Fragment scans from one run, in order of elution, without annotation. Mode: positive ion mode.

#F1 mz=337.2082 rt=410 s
mz	height [%]
123.0479	9
155.0441	4
161.0200	3
319.1996	26
320.2032	6
335.1904	7
337.2090	100

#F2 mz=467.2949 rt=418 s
mz	height [%]
149.1004	17
189.1342	8
337.2097	5
355.2129	6
465.2425	6
467.2964	100

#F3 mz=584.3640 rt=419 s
mz	height [%]
131.0746	10
141.0226	3
201.0983	3
230.1202	4
259.1373	3
548.3566	28
548.8588	17
549.3600	10
550.3602	3
584.3664	100

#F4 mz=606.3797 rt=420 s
mz	height [%]
103.0815	3
131.0741	16
199.0255	8
217.0356	5
355.2151	3
570.3685	31
570.8722	22
571.3729	4
603.3984	6
606.3799	100

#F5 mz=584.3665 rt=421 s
mz	height [%]
117.0992	2
131.0750	12
133.0909	4
149.1370	2
201.1008	4
230.1223	3
548.3535	21
548.8613	12
549.3635	6
584.3658	100

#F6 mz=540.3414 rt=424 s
mz	height [%]
131.0764	4
361.1848	2
477.2668	2
497.3687	3
504.3260	8
504.8333	9
505.3348	4
511.3288	2
540.3398	100

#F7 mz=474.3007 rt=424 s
mz	height [%]
131.0754	5
165.0942	7
174.0956	4
223.1326	5
230.1214	8
273.1675	4
438.2918	52
438.7928	20
439.2962	10
474.3022	100

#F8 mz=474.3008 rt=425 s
mz	height [%]
135.1216	3
165.0943	4
201.1028	4
223.1328	4
397.2456	3
438.2898	32
438.7908	18
439.2855	4
451.2679	3
474.3018	100

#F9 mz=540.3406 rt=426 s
mz	height [%]
131.0763	3
201.1000	2
361.1815	2
497.3646	2
498.4907	2
504.3244	4
504.8271	3
505.3345	2
511.3306	2
540.3384	100

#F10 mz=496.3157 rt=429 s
mz	height [%]
87.0493	3
124.0471	3
135.1230	4
460.3073	7
467.8044	3
496.3152	100

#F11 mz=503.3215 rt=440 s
mz	height [%]
122.0332	4
131.0757	5
201.1009	3
230.1203	3
467.3118	63
467.8136	45
468.3140	7
501.3169	3
501.3567	8
503.3212	100

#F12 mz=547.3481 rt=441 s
mz	height [%]
103.0451	2
317.1565	2
487.2820	2
491.2805	2
505.3197	2
511.3403	3
511.8320	2
518.3415	2
523.3315	3
547.3488	100

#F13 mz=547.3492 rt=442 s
mz	height [%]
103.0437	2
175.1363	2
236.0744	2
375.1990	2
433.2388	2
511.3351	3
518.3461	3
518.8440	3
523.3356	3
547.3493	100

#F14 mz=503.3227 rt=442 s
mz	height [%]
131.0745	9
201.1020	3
230.1216	4
467.3120	40
467.8117	25
468.3176	6
500.3412	3
500.3734	4
501.3632	21
503.3199	100

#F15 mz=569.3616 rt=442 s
mz	height [%]
131.0746	2
142.9453	3
477.2743	3
533.3484	4
533.8463	3
540.3591	2
569.3614	100

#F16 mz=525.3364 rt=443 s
mz	height [%]
131.0756	3
184.0770	20
341.3119	4
455.3395	4
489.3168	4
489.8242	2
496.3323	8
523.3328	3
525.3348	100

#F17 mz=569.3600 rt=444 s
mz	height [%]
117.0943	3
131.0734	4
142.9443	8
165.0953	5
175.1369	4
419.2244	3
533.3475	6
533.8624	3
535.3110	3
569.3621	100

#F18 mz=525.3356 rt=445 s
mz	height [%]
104.1129	4
117.0980	3
184.0779	13
233.1801	2
447.2619	3
489.3282	3
496.3315	4
496.8335	4
505.2975	3
525.3340	100

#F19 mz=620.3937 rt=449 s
mz	height [%]
117.0972	3
131.0747	5
165.0927	2
175.1424	2
353.1986	3
584.3833	10
584.8834	8
585.3855	3
591.9005	2
620.3965	100

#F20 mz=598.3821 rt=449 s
mz	height [%]
131.0767	8
562.3724	19
562.8739	15
563.3730	5
598.3824	100

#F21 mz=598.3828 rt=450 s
mz	height [%]
103.0447	3
117.0977	2
131.0750	4
175.1379	3
562.3729	9
562.8724	4
563.3784	3
569.3794	4
595.3894	2
598.3809	100

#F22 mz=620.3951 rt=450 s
mz	height [%]
117.0969	4
131.0773	3
165.0948	2
175.1377	4
521.2902	2
540.0154	3
584.3831	7
584.8853	5
591.3948	2
620.3958	100

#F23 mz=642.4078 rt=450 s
mz	height [%]
99.0860	2
103.0434	2
117.0969	3
131.0738	2
165.0961	7
175.1400	3
469.3678	7
606.3943	3
606.9020	2
642.4088	100

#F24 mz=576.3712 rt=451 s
mz	height [%]
117.0966	5
131.0758	7
175.1384	3
233.1779	2
540.3566	8
540.8604	7
541.3608	3
573.3821	2
574.3517	2
576.3698	100

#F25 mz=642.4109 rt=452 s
mz	height [%]
99.0849	2
117.0976	6
165.0957	4
175.1394	3
333.1552	2
391.1985	3
469.3672	2
606.3959	3
613.9011	2
642.4089	100

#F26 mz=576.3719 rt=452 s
mz	height [%]
108.0922	2
117.0963	3
131.0742	2
157.1270	1
433.2485	2
540.3580	7
540.8684	3
547.3683	4
573.3713	2
576.3693	100

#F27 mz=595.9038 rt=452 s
mz	height [%]
81.0381	36
117.0957	84
175.1378	100
233.1779	40
313.2066	41
535.3096	38
562.3709	65
562.8719	39
569.3889	33
569.8865	42

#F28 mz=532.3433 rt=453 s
mz	height [%]
117.0959	4
131.0752	8
261.1588	3
447.2931	2
461.2704	3
496.3317	46
496.8348	32
497.3362	11
529.3640	2
532.3423	100

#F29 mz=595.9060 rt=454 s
mz	height [%]
103.0444	51
117.0968	100
147.0708	38
175.1368	43
419.2332	32
535.3077	38
562.3711	48
562.8732	50
569.8744	37
593.3604	56

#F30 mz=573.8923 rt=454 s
mz	height [%]
103.0446	71
117.0979	73
175.1366	68
276.0685	53
375.2049	91
491.2798	41
540.3578	55
547.3641	100
549.3247	48
572.3381	42

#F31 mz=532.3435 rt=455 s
mz	height [%]
131.0742	6
223.1321	3
496.3316	41
496.8365	23
497.3348	13
532.3441	100

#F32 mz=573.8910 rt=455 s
mz	height [%]
103.0451	52
117.0961	77
131.0748	32
133.0961	34
375.2026	70
491.2902	35
540.3616	50
547.3611	100
547.8608	32
549.3282	45

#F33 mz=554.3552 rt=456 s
mz	height [%]
117.1002	3
131.0779	5
175.1394	2
389.2069	2
518.3435	4
518.8506	3
525.3532	4
525.8535	4
554.3548	100

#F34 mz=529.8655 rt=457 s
mz	height [%]
131.0751	14
496.3327	100
496.8336	26
497.3368	12

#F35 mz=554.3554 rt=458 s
mz	height [%]
117.0949	3
175.1364	3
233.1735	2
331.1782	3
525.3541	8
525.8529	3
526.3604	2
554.3555	100

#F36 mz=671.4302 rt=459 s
mz	height [%]
131.0761	13
175.1377	6
635.4152	13
635.9255	12
636.4291	6
671.4307	100

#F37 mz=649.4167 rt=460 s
mz	height [%]
117.0969	4
131.0752	14
613.4084	14
613.9160	4
614.4155	5
647.4459	4
649.4161	100

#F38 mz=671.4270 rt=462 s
mz	height [%]
117.0963	8
131.0742	4
175.1378	6
233.1799	2
348.2880	3
623.3661	2
635.4194	3
635.9106	2
642.4312	2
671.4287	100

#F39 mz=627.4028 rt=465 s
mz	height [%]
117.0956	4
175.1359	3
313.2063	1
361.1859	2
419.2285	2
535.3169	2
591.3901	2
593.3533	2
598.4055	2
627.4022	100

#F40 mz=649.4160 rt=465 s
mz	height [%]
117.0958	5
233.1806	3
331.2087	2
389.2521	3
471.3813	3
579.3329	3
620.4117	3
637.3859	2
647.4304	2
649.4150	100

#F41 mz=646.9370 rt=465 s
mz	height [%]
117.0960	90
131.0756	45
175.1378	63
233.1786	34
405.2098	43
471.3774	100
613.9009	45
620.4162	45
643.4302	82
643.9316	46

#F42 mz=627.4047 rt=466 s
mz	height [%]
117.0955	3
175.1374	3
361.1830	1
419.2267	2
477.2686	2
535.3130	1
593.3459	1
598.4066	2
598.8998	2
627.4026	100

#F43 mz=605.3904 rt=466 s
mz	height [%]
99.0866	2
117.0968	2
157.1065	2
165.0954	8
175.1364	3
375.2049	2
491.2849	2
569.3770	2
576.3916	2
605.3892	100

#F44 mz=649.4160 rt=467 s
mz	height [%]
103.0443	2
117.0963	5
175.1374	3
347.1744	3
471.3806	5
521.2913	2
579.3353	2
620.4153	2
647.4221	2
649.4154	100

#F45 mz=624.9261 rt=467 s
mz	height [%]
115.0819	11
117.0968	26
175.1385	25
361.1844	11
419.2289	11
598.3989	18
621.4136	24
622.0295	100
622.4142	13
623.0296	13

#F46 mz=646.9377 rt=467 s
mz	height [%]
117.0965	57
131.0778	22
157.1107	24
175.1405	38
471.3844	78
620.4072	25
620.9130	24
643.4282	100
643.9254	48
645.3905	31

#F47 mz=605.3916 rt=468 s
mz	height [%]
103.0468	2
117.0950	2
165.0943	4
175.1392	2
313.2051	2
375.2017	2
433.2462	2
491.2856	3
576.3944	2
605.3908	100

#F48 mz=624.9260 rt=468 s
mz	height [%]
117.0970	20
175.1369	11
313.2048	12
361.1863	15
593.3522	15
621.4144	18
621.9062	12
622.0288	100
622.4260	11
623.0367	15

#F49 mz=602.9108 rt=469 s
mz	height [%]
103.0446	52
117.0958	100
165.0952	31
175.1368	52
375.1989	62
433.2416	36
491.2854	29
576.3892	57
599.4063	51
601.3564	40

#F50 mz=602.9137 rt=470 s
mz	height [%]
103.0439	37
117.0952	100
161.0858	28
165.0936	41
175.1363	80
433.2448	42
569.3937	30
576.3934	64
576.8919	37
599.4062	54

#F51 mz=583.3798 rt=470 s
mz	height [%]
117.0587	2
117.0974	2
175.1375	1
313.2070	2
505.3098	2
545.3767	2
554.3771	5
554.8713	5
555.3740	2
583.3787	100

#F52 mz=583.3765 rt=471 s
mz	height [%]
117.0956	3
233.1757	2
389.2142	2
447.2612	2
505.2901	2
554.3712	6
554.8738	2
555.3790	3
563.3447	3
583.3760	100

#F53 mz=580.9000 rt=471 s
mz	height [%]
117.0578	29
117.0955	41
131.0752	31
157.1295	29
175.1370	49
505.3070	35
554.3701	100
554.8767	35
555.3827	29
579.3475	35

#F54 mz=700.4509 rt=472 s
mz	height [%]
117.0963	4
131.0789	5
133.0928	4
233.1792	6
306.2831	3
664.4386	6
664.9390	5
697.4255	4
700.4532	100

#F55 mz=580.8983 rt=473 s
mz	height [%]
117.0604	28
117.0964	50
157.1261	27
233.1752	30
389.2184	50
505.3059	28
554.3728	100
554.8775	28
563.3771	25
579.3815	25

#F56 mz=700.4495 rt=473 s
mz	height [%]
115.0799	2
117.0974	6
131.0766	3
175.1362	4
186.1300	2
233.1796	3
313.2038	2
664.4411	2
681.3979	2
700.4499	100

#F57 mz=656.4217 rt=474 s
mz	height [%]
117.0959	12
131.0749	8
175.1354	5
620.4143	11
620.9117	6
656.4202	100

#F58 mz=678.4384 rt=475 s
mz	height [%]
103.0435	4
108.0917	2
117.0961	6
131.0747	2
175.1374	3
642.4164	3
642.9253	2
649.4272	3
649.9340	3
678.4366	100

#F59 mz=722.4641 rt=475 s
mz	height [%]
87.0497	2
117.0969	7
151.0702	2
175.1355	4
233.1738	3
377.1837	3
447.2926	2
609.3452	2
667.3890	4
722.4625	100

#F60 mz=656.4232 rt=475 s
mz	height [%]
117.0957	8
131.0749	2
157.1055	2
175.1379	5
186.1298	3
361.1899	2
596.3945	2
620.4135	2
620.9280	2
656.4238	100

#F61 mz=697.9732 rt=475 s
mz	height [%]
99.0869	49
108.0921	38
115.0808	39
117.0956	87
175.1372	100
186.1290	32
233.1767	57
391.2002	34
694.4615	55
694.9637	34

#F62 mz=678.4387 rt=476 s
mz	height [%]
103.0437	3
117.0955	5
175.1385	3
233.1776	2
291.2213	2
447.2953	3
463.2647	2
579.3358	2
637.3763	2
678.4378	100

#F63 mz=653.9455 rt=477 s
mz	height [%]
117.0963	100
157.1078	35
157.1249	68
175.1367	79
233.1762	35
361.1857	41
477.2637	33
535.3019	38
593.3535	67
651.3896	48

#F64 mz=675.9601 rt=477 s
mz	height [%]
87.0495	46
99.0866	46
103.0420	40
117.0951	100
157.1263	50
175.1375	44
233.1809	46
649.4359	39
672.4546	63
672.9514	45

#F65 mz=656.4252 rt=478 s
mz	height [%]
117.0961	4
157.1094	3
175.1353	3
313.1996	2
419.2288	3
593.3524	2
627.4257	3
627.9226	3
651.3934	2
656.4249	100

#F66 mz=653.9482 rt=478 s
mz	height [%]
117.0953	100
175.1386	55
186.1294	27
233.1785	41
361.1878	26
419.2235	28
477.2693	50
535.3120	33
627.4277	28
651.3953	51

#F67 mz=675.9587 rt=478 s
mz	height [%]
115.0808	27
117.0973	100
175.1349	55
255.1621	31
405.2115	44
579.3411	32
637.3770	44
649.4290	32
672.4477	76
672.9554	42

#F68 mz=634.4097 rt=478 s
mz	height [%]
117.0961	4
175.1399	3
331.2158	2
371.2347	2
433.2463	2
491.2858	2
549.3223	2
631.4011	2
631.4482	3
634.4104	100

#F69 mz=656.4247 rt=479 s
mz	height [%]
117.0962	3
175.1381	3
186.1303	2
233.1759	2
389.2527	2
535.3083	3
593.3506	2
627.4139	2
651.4005	2
656.4241	100

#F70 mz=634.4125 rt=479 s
mz	height [%]
103.0454	2
117.0959	4
175.1385	3
375.2016	2
433.2415	3
491.2857	2
605.4063	3
605.9062	2
607.3675	2
634.4119	100

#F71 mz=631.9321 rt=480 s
mz	height [%]
103.0444	52
117.0980	100
175.1376	87
186.1290	36
233.1798	52
375.2014	49
491.2834	39
549.3263	52
605.4091	70
607.3734	35

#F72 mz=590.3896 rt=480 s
mz	height [%]
115.0800	3
117.0946	6
131.0769	12
554.3748	37
554.7621	3
554.8793	23
555.3830	7
590.3850	100

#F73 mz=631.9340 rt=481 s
mz	height [%]
87.0516	44
99.0846	33
117.0950	100
375.1980	33
389.2522	40
491.2918	33
605.9133	41
628.4196	33
628.9211	31
629.4242	35

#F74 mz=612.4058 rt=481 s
mz	height [%]
81.0757	4
108.0912	5
131.0764	9
157.1311	3
447.2683	3
505.3059	4
552.0267	4
583.3983	4
584.3906	3
612.3989	100

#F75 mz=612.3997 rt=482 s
mz	height [%]
87.0498	3
117.0969	5
131.0735	2
175.1377	6
389.2384	3
447.2544	4
576.3913	3
583.3870	4
583.8998	8
612.3971	100

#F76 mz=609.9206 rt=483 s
mz	height [%]
117.0960	56
175.1386	95
279.2307	43
389.2197	44
505.3011	45
563.3392	44
583.3970	92
583.8961	100
606.7266	45
607.3835	52

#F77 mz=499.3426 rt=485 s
mz	height [%]
497.3596	15
499.3421	100

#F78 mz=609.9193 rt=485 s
mz	height [%]
117.0952	46
175.1377	44
313.2101	42
325.2174	86
326.2150	55
331.1724	59
389.2203	63
505.2969	44
583.3917	100
606.4172	52

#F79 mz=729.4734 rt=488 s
mz	height [%]
117.0956	5
157.1085	4
175.1375	6
186.1293	3
233.1795	3
389.2537	3
391.1936	2
623.3637	4
681.4061	3
729.4724	100

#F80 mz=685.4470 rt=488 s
mz	height [%]
87.0505	2
103.0448	2
117.0955	6
175.1366	4
233.1803	3
389.2531	3
419.2242	2
477.2693	3
593.3466	2
685.4450	100

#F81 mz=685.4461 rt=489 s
mz	height [%]
117.0967	6
175.1366	4
186.1302	3
419.2246	2
447.2930	2
535.3131	2
593.3502	2
651.3986	2
656.4373	3
685.4453	100

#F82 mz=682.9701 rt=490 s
mz	height [%]
117.0959	91
157.1270	32
175.1378	100
186.1272	40
233.1781	38
361.1859	34
477.2646	41
535.3094	38
679.4597	34
681.4581	27

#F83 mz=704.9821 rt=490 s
mz	height [%]
99.0833	30
103.0441	30
117.0978	75
157.1080	35
175.1372	57
233.1795	42
389.2531	42
700.9708	32
701.4718	100
701.9743	60

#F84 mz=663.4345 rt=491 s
mz	height [%]
117.0953	5
157.1082	2
157.1244	2
175.1359	3
186.1278	2
233.1770	2
433.2391	2
491.2846	3
634.4310	2
663.4330	100

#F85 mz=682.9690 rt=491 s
mz	height [%]
115.0806	56
117.0966	58
175.1382	98
233.1809	47
389.2527	48
419.2261	50
447.2933	58
593.3560	47
679.4572	100
679.9610	44

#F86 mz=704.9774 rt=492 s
mz	height [%]
117.0956	29
175.1361	23
233.1785	19
405.2087	18
423.3271	19
579.3425	15
695.4177	16
700.9755	17
701.4765	100
701.9690	35

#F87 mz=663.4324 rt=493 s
mz	height [%]
117.0957	4
157.1086	2
175.1376	4
186.1275	2
389.2463	2
433.2447	2
447.2971	3
607.3665	2
661.4559	2
663.4321	100

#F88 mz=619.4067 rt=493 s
mz	height [%]
117.0980	11
131.0752	10
175.1386	8
540.0042	7
583.4016	34
583.8934	27
584.3883	9
584.8859	6
617.4645	7
619.4058	100

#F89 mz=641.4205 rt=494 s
mz	height [%]
87.0487	3
108.0931	4
117.0973	4
175.1362	8
233.1746	4
447.2959	3
582.0604	3
612.4186	6
612.9166	4
641.4182	100

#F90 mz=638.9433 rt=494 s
mz	height [%]
157.1196	36
175.1370	78
186.1281	47
331.2144	36
389.2150	44
393.0929	41
581.2418	79
581.7170	100
582.0469	38
612.4182	52

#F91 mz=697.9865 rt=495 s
mz	height [%]
117.0956	100
131.0752	86
175.1355	49
233.1756	52
447.2929	48
565.3637	57
659.2917	80
663.4293	81
694.4520	51
696.4388	86

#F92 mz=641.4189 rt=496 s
mz	height [%]
117.0956	5
175.1373	3
389.2181	3
389.2548	3
447.2563	2
563.3402	3
612.4169	4
612.9202	3
621.3801	3
641.4186	100

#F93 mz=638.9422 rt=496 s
mz	height [%]
117.0948	40
175.1415	25
337.0277	18
389.2195	25
393.0887	37
525.1788	27
581.2433	100
582.2517	21
612.9299	20
637.3094	21

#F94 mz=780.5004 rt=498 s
mz	height [%]
99.0856	5
117.0953	5
131.0750	4
157.1278	3
175.1374	9
186.1298	5
447.2968	4
505.3356	4
725.4330	5
780.5055	100

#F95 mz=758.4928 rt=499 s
mz	height [%]
99.0854	3
117.0963	5
133.0908	3
157.1112	3
157.1259	3
175.1388	5
186.1293	4
389.2511	3
447.2917	3
758.4916	100

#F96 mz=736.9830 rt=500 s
mz	height [%]
117.0972	7
157.1257	3
175.1379	5
215.1507	4
233.1790	3
447.2917	3
579.3421	3
637.3816	4
735.4486	5
736.9792	100

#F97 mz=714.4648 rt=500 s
mz	height [%]
87.0506	2
103.0442	2
117.0958	6
157.1089	2
175.1400	4
186.1288	3
233.1777	2
651.3973	3
709.4289	3
714.4672	100

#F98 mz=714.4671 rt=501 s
mz	height [%]
108.0925	3
117.0962	6
157.1085	3
175.1366	5
233.1799	3
361.1839	3
389.2485	2
535.3077	2
593.3499	3
714.4662	100

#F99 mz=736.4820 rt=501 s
mz	height [%]
117.0958	9
133.0909	3
157.1073	2
175.1373	5
186.1289	3
233.1801	3
389.2538	3
447.2910	3
637.3796	3
736.4793	100

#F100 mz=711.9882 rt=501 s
mz	height [%]
115.0797	34
117.0956	100
157.1113	30
175.1375	74
389.2538	45
447.2932	42
477.2696	32
593.3432	32
651.3952	36
709.4337	38

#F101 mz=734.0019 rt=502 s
mz	height [%]
103.0427	31
108.0918	29
115.0794	27
117.0956	74
157.1252	27
175.1386	45
186.1282	31
233.1803	32
389.2537	40
730.4909	100

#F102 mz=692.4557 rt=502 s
mz	height [%]
117.0956	4
175.1366	5
375.2021	2
389.2548	2
433.2450	3
491.2863	2
549.3259	3
607.3677	2
665.4119	2
692.4539	100

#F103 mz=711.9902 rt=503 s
mz	height [%]
99.0846	42
117.0961	99
157.1275	72
175.1384	100
389.2534	65
447.2994	45
477.2679	46
708.4752	63
709.1293	40
709.4614	60

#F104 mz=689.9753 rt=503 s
mz	height [%]
103.0454	39
115.0819	42
117.0962	100
175.1375	51
186.1277	31
375.2029	43
433.2435	39
447.2924	37
491.2892	32
549.3240	34

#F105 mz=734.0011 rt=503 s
mz	height [%]
87.0503	19
115.0806	18
117.0940	17
175.1365	38
233.1778	29
389.2531	20
730.0004	26
730.4956	100
730.9935	53
731.5082	17

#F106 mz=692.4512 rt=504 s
mz	height [%]
115.0795	2
117.0955	9
175.1363	5
375.2018	2
389.2553	3
447.2928	3
607.3634	2
663.4537	3
665.4106	4
692.4528	100

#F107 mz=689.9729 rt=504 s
mz	height [%]
99.0869	36
117.0963	66
157.1082	31
175.1372	100
233.1795	41
433.2419	44
447.2952	34
491.2817	45
665.4003	31
686.4747	69

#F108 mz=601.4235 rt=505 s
mz	height [%]
117.0975	100
175.1363	64
313.2016	55
331.2112	77
389.2518	71
447.2954	94
505.3329	53
563.3740	55
597.3479	63
599.3722	51

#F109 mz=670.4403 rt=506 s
mz	height [%]
117.0960	6
157.1083	3
175.1370	3
186.1307	2
233.1790	3
389.2295	5
448.2603	2
641.4304	3
667.4103	2
670.4407	100

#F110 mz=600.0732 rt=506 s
mz	height [%]
99.0865	49
117.0971	100
133.0899	46
175.1410	53
331.2074	34
389.2536	100
447.2978	45
505.3334	43
563.3784	57
597.3378	36

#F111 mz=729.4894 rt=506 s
mz	height [%]
115.0819	6
157.1066	5
157.1285	7
175.1386	7
177.1146	4
389.2529	5
447.2917	10
668.7837	5
726.4573	8
729.4871	100

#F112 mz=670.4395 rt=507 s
mz	height [%]
117.0596	3
117.0962	5
175.1388	2
331.2162	2
389.2581	3
505.2912	2
505.3325	2
563.3378	2
641.4376	3
670.4396	100

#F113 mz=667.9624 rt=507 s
mz	height [%]
117.0961	40
157.1110	34
175.1363	40
389.2195	38
641.4379	38
641.9329	45
664.7661	82
665.1024	100
665.4385	63
665.7610	36

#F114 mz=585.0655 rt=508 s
mz	height [%]
99.0856	47
117.0973	100
133.0921	51
233.1794	90
389.2496	88
447.2990	96
462.2812	69
549.8403	38
563.3688	39
583.3929	60

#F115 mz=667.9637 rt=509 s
mz	height [%]
117.0584	33
117.0965	40
175.1388	67
447.2593	38
447.2972	36
641.4377	38
664.4440	35
664.7642	77
665.0995	100
665.4326	68

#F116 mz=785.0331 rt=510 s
mz	height [%]
103.0453	39
115.0801	38
117.0968	100
157.1266	44
175.1356	52
505.3339	31
681.4006	33
739.4459	37
781.5234	80
782.0265	31

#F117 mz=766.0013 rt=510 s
mz	height [%]
99.0854	3
117.0955	8
175.1397	6
186.1257	4
331.2115	4
389.2568	5
447.2983	3
505.3419	3
753.4533	4
766.0027	100

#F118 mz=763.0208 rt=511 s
mz	height [%]
99.0864	44
117.0966	65
157.1241	47
175.1371	100
186.1289	48
233.1761	38
389.2516	51
579.3389	47
695.4234	55
753.4603	45

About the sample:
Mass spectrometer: impact
Sample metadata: run type: pooled QC; method: LC-MS C18 positive ESI, maXis Impact
MassIVE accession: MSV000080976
